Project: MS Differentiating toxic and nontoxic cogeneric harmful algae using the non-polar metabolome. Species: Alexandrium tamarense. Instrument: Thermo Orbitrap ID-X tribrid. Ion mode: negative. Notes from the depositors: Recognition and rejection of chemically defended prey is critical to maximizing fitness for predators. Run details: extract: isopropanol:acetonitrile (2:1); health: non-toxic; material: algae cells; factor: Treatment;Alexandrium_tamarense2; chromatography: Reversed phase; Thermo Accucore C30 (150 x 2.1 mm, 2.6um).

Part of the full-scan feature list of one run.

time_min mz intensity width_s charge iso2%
2.86 767.474 4.5e5 4 1 -
2.86 459.327 1.8e5 4 - -
2.86 958.708 1.7e5 4 - -
2.86 820.122 1.6e5 4 - -
2.86 1571.932 1.6e5 2 - -
2.86 655.396 1.5e5 6 - -
2.87 1916.125 7.3e5 4 1 79
2.87 1726.041 5.2e5 3 1 57
2.87 788.486 3.3e5 4 - -
2.87 1073.558 3.1e5 7 - -
2.87 590.446 3.0e5 3 - -
2.87 1535.952 2.6e5 3 - -
2.87 806.917 2.2e5 4 - -
2.87 724.501 2.1e5 4 - -
2.87 533.459 2.0e5 8 - -
2.88 680.511 4.1e5 5 - -
2.88 1117.542 3.9e5 5 1 55
2.88 911.586 3.8e5 2 1 -
2.88 765.486 3.8e5 4 1 -
2.88 725.504 1.8e5 4 - -
2.88 591.499 1.5e5 22 - -
2.88 516.298 1.4e5 3 - -
2.89 861.483 5.4e5 4 1 -
2.89 957.542 4.7e5 3 1 -
2.89 957.704 2.7e5 4 - -
2.89 996.537 2.5e5 4 - -
2.89 868.486 2.0e5 6 1 -
2.89 768.466 1.8e5 6 - -
2.89 451.416 1.3e5 7 - -
2.89 275.202 1.2e5 3 - -
2.89 1072.556 6.3e5 7 - -
2.89 425.364 5.8e5 11 1 -
2.89 580.339 5.1e5 4 - -
2.89 761.487 4.5e5 3 1 -
2.89 173.436 3.9e5 8 - -
2.89 1918.133 2.9e5 3 - -
2.89 662.464 2.8e5 3 - -
2.89 767.463 2.0e5 8 - -
2.89 959.556 1.9e5 5 - -
2.89 665.381 1.7e5 3 - -
2.89 703.456 1.5e5 9 - -
2.90 158.975 7.2e5 3 - -
2.90 565.483 5.0e5 8 1 -
2.90 563.431 3.6e5 4 1 -
2.90 637.541 3.4e5 7 1 -
2.90 796.468 2.6e5 4 1 -
2.90 679.396 2.2e5 4 - -
2.90 844.562 1.8e5 3 - -
2.90 680.474 1.7e5 7 - -
2.90 735.506 1.6e5 3 - -
2.90 669.458 1.6e5 4 - -
2.90 565.519 1.5e5 5 - -
2.90 665.463 1.2e5 6 - -
2.90 735.578 1.2e5 5 - -
2.91 1027.564 5.2e5 4 1 -
2.91 465.396 4.5e5 9 1 -
2.91 637.386 4.2e5 4 - -
2.91 975.533 3.9e5 3 1 -
2.91 950.601 3.0e5 3 1 -
2.91 759.526 2.3e5 6 - -
2.91 589.447 2.3e5 5 - -
2.91 717.435 2.2e5 3 - -
2.91 750.478 2.2e5 3 - -
2.91 653.463 2.0e5 3 - -
2.91 621.510 1.7e5 8 - -
2.91 549.454 1.6e5 4 - -
2.91 693.494 1.6e5 11 - -
2.91 624.529 1.5e5 2 - -
2.91 1748.046 1.5e5 2 1 -
2.91 667.479 1.3e5 7 - -
2.91 681.531 1.3e5 9 - -
2.92 683.293 6.4e5 4 - -
2.92 663.448 4.1e5 6 - -
2.92 1938.129 2.2e5 2 - -
2.92 655.413 1.7e5 4 - -
2.92 927.533 1.5e5 4 - -
2.93 867.559 5.1e5 6 1 -
2.93 669.437 3.2e5 4 1 -
2.93 787.468 2.8e5 4 1 -
2.93 611.525 2.4e5 4 - -
2.93 871.508 2.2e5 3 2 -
2.93 522.462 1.3e5 14 - -
2.94 664.479 7.4e5 4 1 -
2.94 711.423 3.5e5 4 1 -
2.94 969.535 1.7e5 3 - -
2.94 693.437 1.3e5 3 - -
2.95 823.569 7.5e5 4 1 -
2.95 778.457 7.3e5 4 1 -
2.95 732.467 3.7e5 4 1 -
2.95 1047.552 3.5e5 3 1 -
2.95 1002.689 3.2e5 4 1 -
2.95 527.353 2.3e5 4 - -
2.95 560.398 2.1e5 3 - -
2.95 654.450 2.1e5 3 - -
2.95 467.448 2.1e5 8 1 -
2.95 819.482 1.4e5 6 1 -
2.95 259.002 1.4e5 4 - -
2.95 481.363 1.3e5 2 - -
2.95 749.490 1.3e5 4 - -
2.95 772.490 1.2e5 2 - -
2.96 883.483 7.9e5 3 1 -
2.96 462.359 5.6e5 4 1 -
2.96 877.588 5.2e5 3 1 -
2.96 705.429 4.2e5 4 1 39
2.96 565.447 3.7e5 3 1 -
2.96 806.564 3.2e5 3 1 -
2.96 623.453 2.9e5 3 1 -
2.96 689.500 2.6e5 3 - -
2.96 903.472 2.3e5 3 1 -
2.96 692.482 1.5e5 6 - -
2.96 894.551 1.4e5 6 - -
2.96 453.359 1.4e5 4 - -
2.96 792.503 1.4e5 11 - -
2.96 781.752 1.4e5 2 - -
2.97 853.580 5.0e5 4 1 20
2.97 579.499 3.8e5 13 - -
2.97 1255.670 2.8e5 3 1 -
2.97 805.467 2.7e5 3 - -
2.97 643.437 2.4e5 4 1 -
2.97 695.510 2.0e5 8 - -
2.97 810.484 1.9e5 3 - -
2.97 749.452 1.7e5 3 - -
2.97 913.601 1.5e5 7 - -
2.97 403.346 1.5e5 3 - -
2.97 192.989 1.4e5 7 - -
2.97 769.466 1.2e5 4 - -
2.98 553.483 7.3e5 13 - -
2.98 665.417 6.5e5 4 1 -
2.98 827.496 5.8e5 3 1 -
2.98 686.477 2.5e5 4 1 -
2.98 782.488 1.9e5 3 - -
2.98 667.396 1.6e5 3 1 -
2.98 736.498 1.3e5 3 - -
2.98 764.493 1.3e5 2 1 -
2.99 696.506 7.9e5 5 1 9
2.99 814.548 3.5e5 4 1 -
2.99 1609.994 3.5e5 3 1 64
2.99 856.485 2.8e5 3 - -
2.99 691.479 2.5e5 7 - -
2.99 553.449 2.4e5 9 - -
2.99 678.495 2.2e5 7 1 -
2.99 409.369 1.4e5 11 - -
2.99 583.261 1.4e5 4 - -
3.00 537.490 7.0e5 6 1 -
3.00 791.502 6.6e5 6 - -
3.00 668.511 6.6e5 5 1 -
3.00 618.458 5.8e5 4 1 -
3.00 580.502 1.9e5 12 - -
3.00 497.422 1.4e5 5 - -
3.00 591.463 1.4e5 3 - -
3.00 1701.980 1.4e5 3 1 -
3.00 865.492 1.3e5 2 - -
3.00 914.605 1.3e5 6 - -
3.00 846.460 1.2e5 2 - -
3.01 860.589 5.6e5 7 - -
3.01 1824.076 2.8e5 3 1 71
3.01 172.830 2.4e5 3 - -
3.01 828.518 2.3e5 3 1 -
3.01 793.490 2.1e5 3 1 -
3.01 301.217 1.5e5 3 - -
3.01 705.280 1.3e5 4 - -
3.01 1732.013 6.1e5 3 1 69
3.01 1631.981 5.3e5 4 1 -
3.01 170.833 3.6e5 3 - -
3.01 346.177 2.1e5 3 - -
3.01 168.836 2.1e5 3 - -
3.01 941.516 1.3e5 3 - -
3.02 851.495 7.3e5 3 1 14
3.02 197.808 4.7e5 3 - -
3.02 940.514 4.4e5 4 1 -
3.02 741.495 3.9e5 6 - -
3.02 897.570 3.6e5 6 - -
3.02 195.811 3.5e5 3 - -
3.02 651.484 2.6e5 6 1 -
3.02 811.537 2.5e5 4 1 -
3.02 1005.502 1.9e5 3 1 -
3.02 199.805 1.9e5 3 - -
3.02 905.471 1.7e5 3 1 -
3.02 862.596 1.4e5 4 - -
3.02 835.501 1.2e5 5 1 -
3.03 383.353 3.5e5 7 1 -
3.03 173.436 2.2e5 6 - -
3.03 1772.117 1.7e5 2 - -
3.04 967.666 2.9e5 6 1 33
3.04 771.484 2.0e5 3 - -
3.04 821.493 1.8e5 5 2 -
3.04 859.546 1.6e5 6 - -
3.04 395.317 1.4e5 3 - -
3.04 1097.568 1.3e5 6 - -
3.04 1051.256 1.3e5 4 - -
3.05 929.549 1.8e5 4 - -
3.06 846.574 4.5e5 4 1 -
3.06 791.502 1.9e5 3 - -
3.06 881.510 1.6e5 4 1 -
3.06 1073.567 1.3e5 2 - -
3.07 832.513 3.9e5 4 1 -
3.07 883.483 3.5e5 3 1 -
3.07 797.451 2.4e5 3 - -
3.07 837.585 2.2e5 4 - -
3.07 921.659 2.2e5 5 1 -
